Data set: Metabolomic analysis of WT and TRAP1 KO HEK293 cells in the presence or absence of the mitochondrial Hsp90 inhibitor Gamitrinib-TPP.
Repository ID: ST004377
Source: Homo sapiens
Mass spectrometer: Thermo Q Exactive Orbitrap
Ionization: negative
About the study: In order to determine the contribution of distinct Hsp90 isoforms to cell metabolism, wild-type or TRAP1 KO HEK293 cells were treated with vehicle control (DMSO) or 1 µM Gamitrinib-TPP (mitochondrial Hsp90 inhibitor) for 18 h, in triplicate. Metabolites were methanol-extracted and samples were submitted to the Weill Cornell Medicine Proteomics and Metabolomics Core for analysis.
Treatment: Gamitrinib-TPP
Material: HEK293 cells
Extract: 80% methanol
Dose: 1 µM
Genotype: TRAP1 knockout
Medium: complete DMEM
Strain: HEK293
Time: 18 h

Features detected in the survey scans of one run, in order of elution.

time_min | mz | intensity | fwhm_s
4.74 | 159.042 | 3.2e4 | 35
4.74 | 104.026 | 3.2e4 | 190
4.74 | 162.042 | 3.1e4 | 24
4.74 | 121.944 | 2.8e4 | 218
4.74 | 165.041 | 2.6e4 | 87
4.74 | 127.026 | 2.5e4 | 35
4.74 | 132.057 | 2.5e4 | 29
4.74 | 83.036 | 2.4e4 | 5
4.74 | 107.036 | 2.3e4 | 100
4.76 | 130.041 | 3.3e4 | 13
4.83 | 144.042 | 6.5e4 | 330
4.83 | 172.098 | 3.4e4 | 36
4.85 | 127.999 | 2.3e4 | 12
4.94 | 112.023 | 3.8e4 | 31
4.94 | 310.902 | 2.9e4 | 20
4.96 | 130.041 | 2.3e4 | 27
4.98 | 155.010 | 2.4e4 | 17
5.01 | 192.067 | 1.1e5 | 19
5.05 | 158.082 | 7.9e4 | 70
5.07 | 149.061 | 2.6e4 | 34
5.07 | 220.065 | 2.5e4 | 16
5.10 | 128.018 | 1.4e5 | 20
5.16 | 141.012 | 5.3e4 | 39
5.21 | 191.974 | 3.3e4 | 20
5.21 | 232.966 | 2.3e4 | 206
5.25 | 251.995 | 8.0e4 | 16
5.25 | 241.120 | 4.6e4 | 18
5.25 | 227.951 | 3.0e4 | 15
5.30 | 280.957 | 2.4e4 | 303
5.32 | 141.012 | 5.3e4 | 23
5.32 | 149.028 | 2.6e4 | 18
5.37 | 248.013 | 2.8e4 | 16
5.37 | 141.025 | 2.4e4 | 44
5.39 | 188.093 | 4.0e4 | 17
5.39 | 122.033 | 2.4e4 | 139
5.41 | 272.058 | 5.6e4 | 16
5.41 | 155.010 | 3.0e4 | 30
5.46 | 275.032 | 3.8e4 | 19
5.48 | 249.063 | 2.7e4 | 16
5.48 | 130.041 | 2.5e4 | 19
5.50 | 178.051 | 2.7e5 | 16
5.57 | 155.010 | 2.6e4 | 8
5.59 | 232.925 | 1.4e5 | 5
5.59 | 314.928 | 2.8e4 | 241
5.61 | 149.061 | 2.7e4 | 84
5.64 | 142.026 | 4.5e4 | 67
5.70 | 141.011 | 5.9e4 | 43
5.73 | 197.043 | 3.1e4 | 19
5.75 | 170.024 | 2.6e4 | 13
5.79 | 128.026 | 2.3e4 | 43
5.90 | 203.002 | 1.1e5 | 19
5.93 | 176.039 | 6.2e4 | 15
5.93 | 270.943 | 4.5e4 | 149
5.95 | 257.078 | 4.2e4 | 16
5.97 | 286.917 | 3.0e4 | 131
6.02 | 130.041 | 2.3e4 | 8
6.08 | 133.992 | 6.3e4 | 20
6.08 | 147.066 | 4.5e4 | 17
6.08 | 113.055 | 2.5e4 | 16
6.11 | 286.974 | 6.9e4 | 126
6.11 | 522.887 | 2.4e4 | 83
6.15 | 265.094 | 4.0e4 | 16
6.17 | 206.049 | 8.8e4 | 16
6.22 | 188.057 | 2.6e4 | 45
6.24 | 243.062 | 8.0e4 | 17
6.24 | 279.039 | 2.3e4 | 13
6.31 | 195.087 | 5.0e4 | 17
6.35 | 151.061 | 5.1e4 | 22
6.35 | 158.119 | 3.7e4 | 14
6.35 | 358.149 | 2.6e4 | 13
6.37 | 172.134 | 3.4e4 | 13
6.37 | 276.145 | 2.9e4 | 13
6.37 | 155.010 | 2.7e4 | 40
6.37 | 216.124 | 2.4e4 | 14
6.37 | 400.999 | 2.3e4 | 75
6.39 | 245.078 | 2.1e5 | 16
6.39 | 281.055 | 6.4e4 | 16
6.39 | 202.109 | 2.8e4 | 13
6.39 | 308.074 | 2.7e4 | 13
6.41 | 305.099 | 9.3e4 | 14
6.41 | 155.032 | 3.7e4 | 16
6.44 | 142.996 | 5.8e4 | 103
6.44 | 283.052 | 2.5e4 | 12
6.46 | 144.103 | 3.2e4 | 17
6.52 | 264.055 | 2.6e4 | 16
6.57 | 352.947 | 2.5e4 | 128
6.59 | 410.988 | 4.6e4 | 66
6.59 | 302.948 | 3.7e4 | 119
6.59 | 119.039 | 3.0e4 | 194
6.59 | 291.008 | 2.4e4 | 202
6.61 | 204.067 | 5.9e4 | 16
6.61 | 368.977 | 3.7e4 | 92
6.61 | 155.010 | 2.3e4 | 16
6.64 | 447.035 | 3.8e4 | 57
6.64 | 427.019 | 2.8e4 | 58
6.64 | 338.999 | 2.4e4 | 75
6.64 | 469.030 | 2.3e4 | 63
6.66 | 381.009 | 6.0e4 | 60
6.66 | 365.032 | 5.6e4 | 66
6.66 | 463.012 | 3.3e4 | 60
6.70 | 256.996 | 2.4e4 | 99
6.70 | 155.009 | 2.3e4 | 74
6.75 | 162.023 | 3.1e5 | 16
6.75 | 214.016 | 8.1e4 | 16
6.77 | 158.046 | 1.9e5 | 20
6.77 | 194.906 | 9.9e4 | 66
6.77 | 296.019 | 5.2e4 | 16
6.77 | 249.992 | 4.6e4 | 15
6.77 | 209.004 | 4.4e4 | 243
6.77 | 224.023 | 2.6e4 | 91
6.79 | 274.037 | 2.3e5 | 16
6.79 | 141.012 | 6.9e4 | 90
6.79 | 193.033 | 3.5e4 | 13
6.79 | 385.075 | 3.3e4 | 11
6.81 | 179.035 | 1.2e5 | 21
6.81 | 277.011 | 1.1e5 | 15
6.81 | 356.040 | 4.6e4 | 16
6.81 | 322.115 | 3.4e4 | 15
6.81 | 378.022 | 3.2e4 | 13
6.81 | 255.029 | 2.9e4 | 17
6.81 | 226.084 | 2.8e4 | 16
6.84 | 192.041 | 2.7e4 | 12
6.86 | 336.964 | 3.5e4 | 139
6.97 | 187.109 | 2.6e4 | 12
6.97 | 314.982 | 2.4e4 | 92
6.99 | 110.976 | 5.9e4 | 18
6.99 | 470.089 | 3.2e4 | 14
6.99 | 234.976 | 2.6e4 | 108
7.01 | 142.026 | 4.7e4 | 45
7.03 | 232.059 | 9.5e4 | 14
7.03 | 368.070 | 6.8e4 | 17
7.03 | 434.042 | 3.2e4 | 14
7.03 | 486.067 | 3.0e4 | 17
7.03 | 426.055 | 2.7e4 | 11
7.03 | 384.044 | 2.5e4 | 11
7.03 | 597.144 | 2.4e4 | 6
7.05 | 328.078 | 3.0e5 | 15
7.05 | 249.049 | 2.5e5 | 15
7.05 | 260.060 | 1.7e5 | 14
7.05 | 306.083 | 6.8e4 | 15
7.05 | 322.061 | 6.5e4 | 11
7.05 | 388.087 | 6.1e4 | 15
7.05 | 344.052 | 4.9e4 | 17
7.05 | 492.084 | 4.7e4 | 17
7.07 | 222.030 | 2.3e5 | 17
7.07 | 204.064 | 1.8e5 | 17
7.07 | 262.049 | 1.1e5 | 14
7.07 | 286.067 | 1.1e5 | 15
7.07 | 410.081 | 1.0e5 | 17
7.07 | 165.069 | 9.4e4 | 13
7.07 | 248.054 | 7.1e4 | 17
7.07 | 433.136 | 7.0e4 | 10
7.07 | 404.064 | 6.2e4 | 17
7.07 | 450.073 | 3.6e4 | 19
7.07 | 515.139 | 3.2e4 | 11
7.07 | 192.067 | 3.0e4 | 15
7.07 | 304.033 | 2.8e4 | 13
7.10 | 352.039 | 6.9e4 | 17
7.10 | 338.037 | 3.5e4 | 13
7.10 | 96.988 | 2.4e4 | 109
7.12 | 164.077 | 1.5e5 | 10
7.12 | 319.073 | 8.8e4 | 9
7.12 | 164.081 | 6.5e4 | 14
7.12 | 224.028 | 6.2e4 | 17
7.12 | 329.082 | 4.1e4 | 17
7.12 | 134.008 | 4.1e4 | 16
7.12 | 368.013 | 3.5e4 | 15
7.14 | 325.107 | 3.7e4 | 11
7.14 | 189.034 | 3.3e4 | 11
7.14 | 164.128 | 3.3e4 | 11
7.14 | 202.030 | 2.5e4 | 35
7.14 | 228.018 | 2.4e4 | 323
7.16 | 164.066 | 9.0e4 | 8
7.16 | 141.012 | 7.2e4 | 49
7.16 | 216.990 | 4.5e4 | 13
7.16 | 248.973 | 3.6e4 | 29
7.18 | 214.016 | 1.7e5 | 14
7.18 | 189.971 | 3.6e4 | 13
7.18 | 296.019 | 3.2e4 | 11
7.20 | 317.148 | 1.5e5 | 11
7.20 | 130.079 | 5.2e4 | 16
7.22 | 285.089 | 5.2e4 | 10
7.24 | 130.082 | 2.1e5 | 12
7.24 | 130.080 | 8.6e4 | 16
7.26 | 231.044 | 6.3e4 | 12
7.26 | 160.007 | 3.0e4 | 12
7.26 | 155.010 | 2.7e4 | 100
7.26 | 161.046 | 2.5e4 | 35
7.26 | 144.008 | 2.3e4 | 121
7.28 | 283.164 | 2.6e5 | 12
7.28 | 170.080 | 1.5e5 | 15
7.28 | 228.064 | 9.0e4 | 15
7.28 | 198.075 | 8.7e4 | 15
7.28 | 310.068 | 3.4e4 | 15
7.28 | 280.078 | 2.5e4 | 12
7.30 | 226.075 | 2.3e5 | 15
7.30 | 252.083 | 7.2e4 | 15
7.30 | 365.167 | 4.5e4 | 11
7.30 | 158.119 | 3.5e4 | 12
7.32 | 130.082 | 2.7e5 | 14
7.32 | 249.055 | 1.2e5 | 12
7.32 | 370.080 | 6.2e4 | 14
7.32 | 219.087 | 3.8e4 | 15
7.32 | 295.097 | 2.8e4 | 12
7.32 | 202.109 | 2.7e4 | 10
7.32 | 400.057 | 2.5e4 | 7
7.32 | 229.144 | 2.3e4 | 54
7.34 | 130.083 | 1.9e5 | 9
7.34 | 437.214 | 1.8e5 | 9
7.34 | 130.094 | 1.1e5 | 14
7.34 | 130.126 | 9.1e4 | 12
7.34 | 146.082 | 8.4e4 | 14
7.34 | 214.070 | 5.6e4 | 16
7.34 | 321.081 | 2.9e4 | 14
7.34 | 159.030 | 2.4e4 | 14
7.37 | 267.074 | 2.0e5 | 16
7.37 | 135.045 | 1.2e5 | 176
7.37 | 124.004 | 9.5e4 | 24
7.37 | 276.062 | 5.5e4 | 12
7.37 | 303.081 | 4.6e4 | 12
7.37 | 240.085 | 3.2e4 | 12
7.37 | 155.035 | 2.9e4 | 114
7.37 | 169.051 | 2.6e4 | 314
7.39 | 382.109 | 1.9e5 | 14
7.39 | 141.030 | 1.5e5 | 50
7.39 | 322.077 | 9.8e4 | 12
7.39 | 371.180 | 5.7e4 | 12
7.39 | 322.088 | 5.6e4 | 11
7.39 | 398.084 | 4.9e4 | 13
7.39 | 219.101 | 4.7e4 | 11
7.39 | 316.080 | 4.6e4 | 12
7.39 | 459.196 | 4.2e4 | 10
7.39 | 404.092 | 4.0e4 | 14
7.39 | 184.098 | 3.5e4 | 20
7.39 | 349.077 | 3.2e4 | 13
7.39 | 244.100 | 3.0e4 | 10
7.41 | 105.019 | 1.3e5 | 157
7.41 | 218.112 | 5.6e4 | 14
7.41 | 286.091 | 2.8e4 | 9
7.41 | 344.070 | 2.5e4 | 10
7.43 | 176.093 | 7.6e4 | 15
7.43 | 464.113 | 5.6e4 | 11
7.43 | 392.070 | 2.9e4 | 24
7.45 | 141.011 | 7.8e4 | 21
7.45 | 207.078 | 2.9e4 | 14
7.49 | 115.023 | 3.5e4 | 15
7.51 | 196.073 | 5.5e4 | 13
7.51 | 142.026 | 4.2e4 | 31
7.53 | 212.054 | 6.4e4 | 14
7.53 | 148.007 | 5.8e4 | 16
7.55 | 283.128 | 2.6e4 | 9
7.55 | 117.031 | 2.3e4 | 38
7.58 | 147.066 | 5.2e4 | 15
7.58 | 119.039 | 3.1e4 | 61
7.58 | 202.029 | 2.7e4 | 8
7.60 | 121.051 | 6.3e4 | 18
7.60 | 162.042 | 2.9e4 | 23
7.60 | 280.078 | 2.8e4 | 10
7.60 | 127.999 | 2.6e4 | 18
7.60 | 102.010 | 2.4e4 | 22
7.60 | 107.025 | 2.4e4 | 34
7.62 | 272.099 | 9.8e4 | 18
7.62 | 130.126 | 7.6e4 | 13
7.62 | 334.086 | 6.2e4 | 15
7.62 | 436.105 | 5.2e4 | 19
7.62 | 452.083 | 4.9e4 | 18
7.62 | 310.067 | 3.8e4 | 13
7.62 | 416.089 | 3.0e4 | 15
7.62 | 130.103 | 3.0e4 | 8
7.62 | 400.057 | 2.8e4 | 16
7.62 | 130.099 | 2.6e4 | 10
7.64 | 188.046 | 2.1e5 | 19
7.64 | 130.082 | 2.1e5 | 18
7.64 | 354.102 | 8.3e4 | 18
7.64 | 190.018 | 3.5e4 | 13
7.66 | 294.094 | 2.7e5 | 15
7.66 | 130.091 | 2.2e5 | 13
7.66 | 181.072 | 2.0e5 | 15
7.66 | 215.065 | 1.7e5 | 18
7.66 | 376.097 | 1.0e5 | 15
7.66 | 288.077 | 7.2e4 | 15
7.66 | 131.093 | 5.8e4 | 15
7.66 | 318.055 | 5.3e4 | 16
7.66 | 458.100 | 5.2e4 | 18
7.66 | 365.167 | 4.9e4 | 10
7.66 | 304.053 | 4.7e4 | 19
7.66 | 130.095 | 4.6e4 | 13
7.66 | 518.108 | 3.6e4 | 19
7.66 | 534.084 | 3.1e4 | 25
7.68 | 190.072 | 1.5e5 | 15
7.68 | 169.062 | 6.3e4 | 19
7.68 | 340.924 | 2.7e4 | 75
7.70 | 144.067 | 1.6e5 | 18
7.70 | 216.088 | 9.0e4 | 15
7.70 | 190.043 | 6.8e4 | 19
7.70 | 128.041 | 2.3e4 | 23
7.72 | 231.044 | 1.1e5 | 15
7.74 | 185.057 | 4.7e4 | 17
7.77 | 124.004 | 1.0e5 | 28
7.77 | 172.062 | 8.3e4 | 17
7.81 | 276.932 | 2.3e4 | 110
7.83 | 256.060 | 3.7e4 | 18
7.83 | 408.128 | 2.5e4 | 12
7.85 | 326.125 | 2.6e5 | 13
7.85 | 283.029 | 1.5e5 | 39
7.85 | 447.035 | 4.9e4 | 14
7.85 | 426.961 | 2.4e4 | 28
7.88 | 140.973 | 2.7e4 | 98
7.88 | 197.032 | 2.5e4 | 13
7.90 | 194.906 | 1.2e5 | 46
7.90 | 178.018 | 4.1e4 | 16
7.90 | 150.023 | 2.7e4 | 14
7.92 | 141.011 | 8.0e4 | 35
7.92 | 202.109 | 2.7e4 | 21
7.92 | 283.078 | 2.4e4 | 37
7.94 | 285.086 | 2.5e5 | 17
7.94 | 307.068 | 4.6e4 | 14
7.94 | 299.070 | 3.8e4 | 14
7.94 | 301.060 | 2.5e4 | 14
7.94 | 449.092 | 2.4e4 | 13
7.96 | 367.089 | 7.7e4 | 18
7.96 | 89.019 | 6.2e4 | 19
7.96 | 261.041 | 3.1e4 | 16
7.96 | 389.071 | 2.5e4 | 12
7.99 | 374.116 | 4.2e4 | 10
7.99 | 148.037 | 3.7e4 | 8
7.99 | 216.031 | 3.6e4 | 15
7.99 | 336.011 | 2.6e4 | 14
7.99 | 219.078 | 2.6e4 | 12
8.01 | 244.032 | 7.2e4 | 15
8.01 | 394.053 | 5.7e4 | 15
8.01 | 149.043 | 4.6e4 | 10
8.01 | 242.065 | 4.2e4 | 14
8.01 | 142.026 | 3.9e4 | 12
8.01 | 286.089 | 3.6e4 | 14
8.01 | 270.039 | 3.5e4 | 15
8.01 | 246.021 | 3.2e4 | 15
8.03 | 188.036 | 1.1e5 | 17
8.03 | 322.009 | 6.5e4 | 17
8.03 | 232.026 | 4.4e4 | 17
8.03 | 315.096 | 3.2e4 | 13
8.03 | 124.999 | 3.0e4 | 46
8.03 | 290.056 | 2.8e4 | 17
8.03 | 149.042 | 2.7e4 | 14
8.03 | 306.033 | 2.5e4 | 12
8.03 | 470.039 | 2.4e4 | 10
8.05 | 292.140 | 2.4e5 | 18
8.05 | 206.002 | 1.5e5 | 18
8.05 | 89.046 | 1.0e5 | 6
8.05 | 207.999 | 5.2e4 | 17
8.05 | 352.042 | 3.1e4 | 18
8.05 | 374.143 | 2.4e4 | 13
8.05 | 536.064 | 2.4e4 | 6
8.07 | 319.077 | 2.0e5 | 13
8.07 | 233.021 | 1.7e5 | 18
8.07 | 312.050 | 1.2e5 | 17
8.07 | 172.098 | 3.3e4 | 22
8.07 | 476.056 | 3.0e4 | 13
8.09 | 269.979 | 7.0e4 | 16
8.09 | 289.986 | 5.5e4 | 16
8.09 | 232.043 | 3.9e4 | 18
8.09 | 276.992 | 3.1e4 | 21
8.09 | 271.975 | 2.4e4 | 13
8.09 | 182.046 | 2.4e4 | 37
8.11 | 270.976 | 2.2e5 | 16
8.11 | 231.050 | 6.7e4 | 21
8.11 | 211.009 | 5.1e4 | 18
8.11 | 313.052 | 4.6e4 | 13
8.11 | 372.059 | 3.2e4 | 15
8.11 | 417.037 | 2.9e4 | 19
8.14 | 260.057 | 1.7e5 | 14
8.14 | 287.990 | 1.4e5 | 17
8.14 | 124.004 | 1.1e5 | 6
8.14 | 71.014 | 5.2e4 | 21
8.14 | 290.983 | 4.2e4 | 9
8.16 | 115.021 | 2.0e5 | 18
8.16 | 208.935 | 1.8e5 | 48
8.16 | 179.056 | 1.4e5 | 12
8.16 | 221.012 | 1.0e5 | 16
8.16 | 283.041 | 1.0e5 | 14
8.16 | 210.932 | 7.1e4 | 48
8.16 | 217.012 | 6.7e4 | 13
8.16 | 185.012 | 6.0e4 | 17
8.16 | 241.031 | 5.0e4 | 13
8.16 | 293.023 | 4.0e4 | 21
8.16 | 373.060 | 3.1e4 | 9
8.16 | 133.052 | 2.9e4 | 80
8.16 | 93.021 | 2.7e4 | 31
8.16 | 275.013 | 2.6e4 | 18
8.16 | 215.129 | 2.6e4 | 37
8.18 | 129.017 | 2.2e5 | 18
8.18 | 231.036 | 1.5e5 | 19
8.18 | 157.012 | 1.2e5 | 19
8.18 | 211.020 | 8.1e4 | 21
8.18 | 133.031 | 8.0e4 | 19
8.18 | 261.047 | 7.7e4 | 13
8.18 | 192.998 | 7.2e4 | 17
8.18 | 277.024 | 6.7e4 | 13
8.18 | 365.044 | 5.1e4 | 10
8.18 | 469.029 | 5.0e4 | 30
